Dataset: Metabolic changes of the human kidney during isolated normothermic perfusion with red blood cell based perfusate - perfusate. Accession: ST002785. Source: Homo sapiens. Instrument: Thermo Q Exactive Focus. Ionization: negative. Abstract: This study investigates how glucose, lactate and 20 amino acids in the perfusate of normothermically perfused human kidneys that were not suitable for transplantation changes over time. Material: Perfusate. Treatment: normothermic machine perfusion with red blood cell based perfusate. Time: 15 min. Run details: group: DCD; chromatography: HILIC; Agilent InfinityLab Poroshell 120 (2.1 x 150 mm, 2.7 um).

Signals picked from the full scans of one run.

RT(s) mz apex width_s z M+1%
89 542.318 7.7e4 3 - -
89 341.249 7.6e4 3 - -
89 324.052 7.3e4 59 - -
89 449.043 7.2e4 5 - -
89 361.235 7.1e4 3 - -
89 235.120 6.8e4 70 - -
89 131.061 6.7e4 5 - -
89 172.991 6.5e4 13 - -
89 395.243 6.4e4 6 - -
89 344.244 5.4e4 4 - -
89 439.999 4.9e4 1 - -
89 150.002 4.4e4 7 - -
89 337.235 2.7e5 3 - -
89 375.024 2.2e5 4 - -
89 420.419 1.5e5 2 - -
89 538.642 1.5e5 2 - -
89 251.202 1.3e5 2 - -
89 377.003 1.2e5 2 - -
89 358.992 1.2e5 3 - -
89 534.611 1.0e5 1 - -
89 509.457 9.9e4 1 - -
89 317.000 8.5e4 4 - -
89 275.202 8.3e4 2 - -
89 317.037 7.5e4 2 - -
90 182.046 1.8e5 4 - -
90 226.181 1.8e5 5 - -
90 249.186 1.8e5 2 - -
90 536.627 1.3e5 1 - -
90 509.604 1.1e5 1 - -
90 312.379 8.6e4 1 - -
90 197.030 7.6e4 5 - -
90 270.088 5.5e4 14 - -
90 215.129 3.0e5 2 - -
90 251.352 2.7e5 2 - -
90 302.984 2.3e5 2 - -
90 508.743 2.0e5 1 - -
90 248.080 1.9e5 2 - -
90 247.170 1.7e5 2 - -
90 138.019 1.6e5 20 - -
90 183.139 1.5e5 2 - -
90 145.050 1.5e5 2 - -
90 141.128 1.5e5 2 - -
90 349.352 1.4e5 2 - -
90 222.315 1.3e5 2 - -
90 357.013 1.2e5 4 - -
90 308.060 1.1e5 10 - -
90 221.154 1.0e5 2 - -
90 211.134 9.6e4 8 - -
90 319.228 8.6e4 2 - -
90 155.108 7.7e4 2 - -
90 258.153 7.1e4 2 - -
90 173.072 7.1e4 25 - -
90 397.332 6.3e4 4 - -
90 328.257 5.4e4 5 - -
90 191.107 5.1e4 6 - -
90 226.987 4.5e4 3 - -
90 238.343 2.6e5 2 - -
90 330.091 2.6e5 3 - -
90 201.149 2.6e5 2 - -
90 295.227 2.4e5 2 - -
90 215.165 2.3e5 2 - -
90 445.332 2.2e5 2 - -
90 226.007 2.2e5 5 - -
90 213.149 2.0e5 3 - -
90 313.238 2.0e5 3 - -
90 447.348 2.0e5 2 - -
90 309.172 1.8e5 8 - -
90 246.117 1.7e5 2 - -
90 243.196 1.7e5 2 - -
90 465.359 1.7e5 2 - -
90 399.348 1.7e5 2 - -
90 537.415 1.6e5 2 1 48
90 356.170 1.6e5 2 - -
90 495.406 1.6e5 2 - -
90 244.137 1.5e5 2 - -
90 425.364 1.5e5 2 - -
90 309.156 1.5e5 3 - -
90 449.364 1.4e5 2 - -
90 299.370 1.3e5 2 - -
90 287.082 1.3e5 14 - -
90 517.389 1.2e5 1 - -
90 447.134 1.2e5 2 - -
90 591.462 1.2e5 2 - -
90 397.480 1.2e5 2 - -
90 463.342 1.2e5 2 - -
90 195.139 1.1e5 4 - -
90 493.389 1.1e5 2 - -
90 573.451 1.1e5 2 - -
90 229.144 1.1e5 2 - -
90 243.036 1.1e5 9 - -
90 511.400 1.0e5 2 - -
90 167.107 9.6e4 3 - -
90 239.165 9.6e4 2 - -
90 143.071 9.5e4 3 - -
90 575.467 9.4e4 2 - -
90 249.150 9.0e4 2 - -
90 521.421 9.0e4 2 - -
90 75.009 8.9e4 8 - -
90 519.405 8.9e4 2 - -
90 577.483 8.6e4 2 - -
90 555.153 8.3e4 9 - -
90 254.622 8.3e4 2 - -
90 137.024 8.2e4 4 - -
90 183.103 7.8e4 4 - -
90 303.039 7.6e4 4 - -
90 257.175 7.5e4 3 - -
90 433.332 7.4e4 1 - -
90 421.331 7.4e4 1 - -
90 491.374 7.3e4 2 - -
90 283.191 7.1e4 1 - -
90 173.082 6.9e4 4 - -
90 211.097 6.5e4 4 - -
90 198.150 6.5e4 2 - -
90 206.929 6.2e4 17 - -
90 133.992 6.1e4 15 - -
90 229.181 6.0e4 1 - -
90 74.033 5.9e4 77 - -
90 243.018 5.7e4 2 - -
90 217.144 5.5e4 3 - -
90 327.217 5.5e4 2 - -
90 327.180 5.3e4 3 - -
90 243.124 5.0e4 2 - -
91 233.039 2.7e5 3 - -
91 287.222 2.2e5 3 - -
91 329.233 1.7e5 3 - -
91 472.166 9.8e4 2 - -
91 325.201 8.1e4 2 - -
91 185.082 8.1e4 6 - -
91 315.181 7.4e4 2 - -
91 255.630 7.3e4 2 - -
91 155.071 7.3e4 8 - -
91 285.028 7.0e4 5 - -
91 221.082 6.2e4 2 - -
91 343.212 6.1e4 2 - -
91 183.015 2.6e5 14 - -
91 430.193 7.4e4 3 - -
91 283.155 5.8e4 9 - -
91 490.176 5.2e4 3 - -
91 208.926 4.4e4 2 - -
91 204.981 4.2e4 10 - -
91 143.152 2.1e5 2 - -
92 288.074 1.5e5 11 - -
92 143.072 8.4e4 8 - -
92 199.097 6.6e4 15 - -
92 215.092 5.6e4 12 - -
92 315.041 3.5e4 4 - -
92 362.005 4.8e4 6 - -
92 123.012 4.7e4 16 - -
92 183.066 4.3e4 2 - -
92 398.970 4.2e4 3 - -
92 157.050 1.0e5 19 - -
92 117.019 5.6e4 15 - -
92 133.087 4.3e4 6 - -
92 111.000 3.4e4 8 - -
93 108.996 2.8e5 17 - -
93 364.056 6.3e4 13 - -
93 76.970 4.2e4 14 - -
93 232.979 4.0e4 15 - -
93 114.019 3.8e4 16 - -
93 234.976 2.7e5 18 - -
93 101.024 1.2e5 20 - -
93 137.036 1.0e5 19 - -
93 370.060 9.1e4 11 - -
93 96.976 7.6e4 10 - -
93 147.946 5.8e4 13 - -
93 204.078 3.2e4 4 - -
93 125.900 8.9e4 9 - -
93 304.078 5.3e4 10 - -
93 239.871 4.2e4 6 - -
93 131.010 3.7e4 5 - -
93 167.983 3.2e4 13 - -
94 156.990 2.5e5 23 - -
94 146.908 1.1e5 11 - -
94 173.009 5.8e4 12 - -
94 83.025 5.3e4 10 - -
94 214.047 4.7e4 5 - -
94 169.025 4.5e4 15 - -
94 167.836 3.8e4 5 - -
94 156.944 3.4e4 3 - -
94 123.902 2.7e5 17 - -
94 186.077 8.0e4 17 - -
94 159.869 7.3e4 16 - -
94 167.057 6.9e4 14 - -
94 123.988 6.4e4 18 - -
94 98.972 5.8e4 8 - -
94 169.834 4.5e4 5 - -
94 217.878 3.9e4 5 - -
94 99.006 1.3e5 17 - -
94 168.050 5.4e4 16 - -
94 181.917 3.7e4 12 - -
94 101.981 3.4e4 13 - -
95 125.900 8.0e4 11 - -
95 235.953 5.5e4 10 - -
95 157.976 4.4e4 27 - -
95 121.039 9.9e4 28 - -
95 103.040 1.6e5 18 - -
95 179.918 7.3e4 12 - -
95 123.027 4.0e4 14 - -
95 218.876 3.4e4 3 - -
97 85.029 5.8e4 25 - -
97 164.056 4.8e4 19 - -
97 127.897 4.7e4 16 - -
97 185.996 3.8e4 15 - -
97 145.098 3.4e4 6 - -
97 332.083 1.0e5 19 - -
97 236.971 1.0e5 18 - -
97 428.103 8.5e4 15 - -
97 118.004 5.1e4 24 - -
97 125.097 4.3e4 8 - -
97 197.031 3.9e4 8 - -
97 196.903 3.4e4 7 - -
97 155.035 3.4e4 4 - -
97 375.042 3.2e4 4 - -
97 425.363 3.2e4 3 - -
97 243.124 3.2e4 7 - -
97 130.059 7.8e4 15 - -
97 309.156 7.2e4 3 - -
97 143.144 5.9e4 3 - -
97 147.004 4.9e4 16 - -
97 160.914 4.6e4 14 - -
97 213.124 4.5e4 10 - -
97 183.066 4.0e4 9 - -
97 201.077 3.8e4 8 - -
97 173.957 3.7e4 14 - -
97 398.486 3.7e4 3 - -
97 315.181 3.2e4 3 - -
98 181.087 1.2e5 7 - -
98 92.034 7.9e4 33 - -
98 172.097 5.1e4 15 - -
98 309.204 3.9e4 2 - -
98 199.061 3.6e4 13 - -
98 257.139 3.4e4 2 - -
98 255.055 2.3e5 7 - -
98 287.222 2.0e5 3 1 18
98 330.091 1.7e5 5 - -
98 329.233 1.4e5 6 - -
98 384.022 7.0e4 3 - -
98 518.161 6.6e4 5 - -
98 201.822 6.4e4 9 - -
98 490.176 5.9e4 8 - -
98 211.095 5.9e4 4 - -
98 199.823 4.8e4 9 - -
98 231.160 4.5e4 8 - -
98 150.988 4.1e4 11 - -
98 253.144 3.5e4 2 - -
98 317.124 3.5e4 7 - -
98 262.005 3.3e4 6 - -
98 257.051 3.3e4 5 - -
98 127.076 3.2e4 9 - -
98 242.176 2.9e5 9 1 14
98 319.139 1.8e5 8 1 18
98 180.813 1.2e5 11 - -
98 189.113 1.2e5 11 - -
98 173.118 8.4e4 4 - -
98 201.113 8.2e4 8 - -
98 518.151 7.0e4 7 - -
98 116.071 5.4e4 19 - -
98 142.918 5.1e4 14 - -
98 133.087 4.9e4 7 - -
98 146.115 4.4e4 10 - -
98 254.961 4.2e4 14 - -
98 169.849 3.7e4 6 - -
98 375.113 3.4e4 2 - -
99 185.118 2.7e5 9 1 12
99 129.019 2.5e5 23 - -
99 143.021 6.5e4 16 - -
99 185.045 4.4e4 13 - -
99 172.106 4.4e4 8 - -
99 95.025 3.6e4 9 - -
99 143.063 2.6e5 3 - -
99 178.815 2.4e5 12 - -
99 176.817 1.7e5 10 - -
99 368.081 1.5e5 15 - -
99 247.990 1.1e5 14 - -
99 113.022 1.1e5 16 - -
99 446.188 4.4e4 7 - -
99 154.947 4.1e4 14 - -
99 268.031 4.0e4 9 - -
99 122.024 3.3e4 8 - -
99 181.009 6.3e4 14 - -
99 180.999 4.9e4 15 - -
99 127.040 3.8e4 14 - -
99 343.212 3.2e4 2 - -
100 143.155 2.0e5 3 - -
100 235.973 9.2e4 15 - -
100 222.764 3.3e4 7 - -
100 360.115 1.0e5 14 - -
100 300.094 4.3e4 16 - -
100 145.086 4.1e4 9 - -
101 135.047 5.8e4 21 - -
101 223.020 5.6e4 15 - -
101 224.096 3.4e4 16 - -
101 169.017 2.7e5 28 - -
101 143.072 8.9e4 5 - -
101 398.971 7.8e4 7 - -
101 259.028 6.1e4 9 - -
101 254.015 3.7e4 9 - -
101 115.004 1.9e5 9 - -
101 105.019 7.0e4 13 - -
101 159.156 7.0e4 8 - -
101 319.212 6.9e4 7 - -
102 139.113 3.7e4 7 - -
102 174.059 7.0e4 8 - -
102 119.070 3.4e4 15 - -
102 159.050 6.5e4 7 - -
102 240.064 5.0e4 2 - -
102 153.055 4.4e4 10 - -
102 229.020 3.9e4 9 - -
102 217.878 3.8e4 6 - -
102 116.080 3.4e4 8 - -
103 168.999 1.0e5 9 - -
103 245.894 1.8e5 6 - -
103 159.157 4.2e4 4 - -
104 192.856 7.1e4 7 - -
105 214.022 6.0e4 8 - -
105 162.982 5.8e4 27 - -
105 117.056 5.7e4 19 - -
105 344.037 5.1e4 8 - -
105 127.001 2.0e5 18 - -
105 190.859 9.4e4 6 - -
105 218.876 1.8e5 6 - -
105 213.784 3.2e4 11 - -
106 143.154 1.7e5 5 - -
106 226.996 3.6e4 17 - -
106 125.900 5.3e4 7 - -
106 208.934 3.3e4 6 - -
106 171.831 8.6e4 9 - -
107 143.155 1.5e5 2 - -
107 136.863 1.5e5 22 - -
107 195.851 3.9e4 5 - -
107 169.834 1.8e5 9 - -
107 167.837 1.6e5 7 - -
107 220.873 6.0e4 7 - -
107 143.868 4.0e4 5 - -
107 119.000 3.4e4 17 - -
107 233.810 3.3e4 10 - -
107 193.854 1.8e5 7 - -
107 229.119 7.2e4 13 - -
109 178.844 8.5e4 13 - -
109 235.808 4.5e4 8 - -
109 161.071 4.5e4 16 - -
109 407.033 6.1e4 13 - -
109 194.093 5.2e4 12 - -
110 161.108 1.1e5 10 - -
110 215.138 4.9e4 18 - -
111 143.152 2.1e5 4 1 11
111 235.120 5.1e4 10 - -
111 131.061 4.2e4 15 - -
111 125.900 3.6e4 5 - -
111 140.009 3.2e4 22 - -
112 137.892 2.9e5 9 - -
112 180.842 9.3e4 15 - -
112 153.868 8.1e4 7 - -
112 138.890 6.0e4 9 - -
112 434.947 3.3e4 6 - -
112 143.061 2.0e5 5 - -
112 189.140 1.3e5 97 - -
112 155.866 6.4e4 6 - -
112 206.792 3.8e4 8 - -
113 362.041 1.9e5 8 - -
113 143.153 1.8e5 4 - -
113 208.921 6.1e4 10 - -
113 208.789 4.1e4 7 - -
113 192.077 3.5e4 17 - -
113 319.151 4.1e4 13 - -
113 333.131 4.1e4 16 - -
114 179.902 5.0e4 6 - -
114 216.853 2.7e5 6 - -
114 174.887 1.5e5 10 - -
114 336.070 1.0e5 8 - -
114 165.894 8.1e4 8 - -
114 217.854 5.2e4 12 - -
114 344.036 4.0e4 6 - -
115 100.933 1.7e5 8 - -
115 131.944 1.6e5 8 - -
115 186.973 6.2e4 3 - -
115 154.947 5.7e4 6 - -
115 232.979 5.7e4 6 - -
115 76.970 4.3e4 9 - -
115 338.067 4.1e4 8 - -
115 201.017 3.3e4 5 - -
115 174.954 3.2e4 5 - -
115 113.926 9.0e4 7 - -
115 124.984 8.3e4 13 - -
115 128.949 8.1e4 8 - -
115 261.077 4.4e4 5 - -
116 205.159 1.7e5 30 - -
116 176.983 9.3e4 6 - -
116 201.906 6.9e4 11 - -
116 152.939 6.5e4 9 - -
116 177.905 5.2e4 12 - -
116 166.022 1.2e5 12 - -
116 151.043 1.1e5 22 - -
116 118.969 7.6e4 11 - -
116 99.925 5.4e4 8 - -
116 278.073 3.5e4 6 - -
116 229.020 4.2e4 8 - -
116 96.977 3.6e4 5 - -
117 168.999 1.2e5 9 - -
117 241.085 5.8e4 6 - -
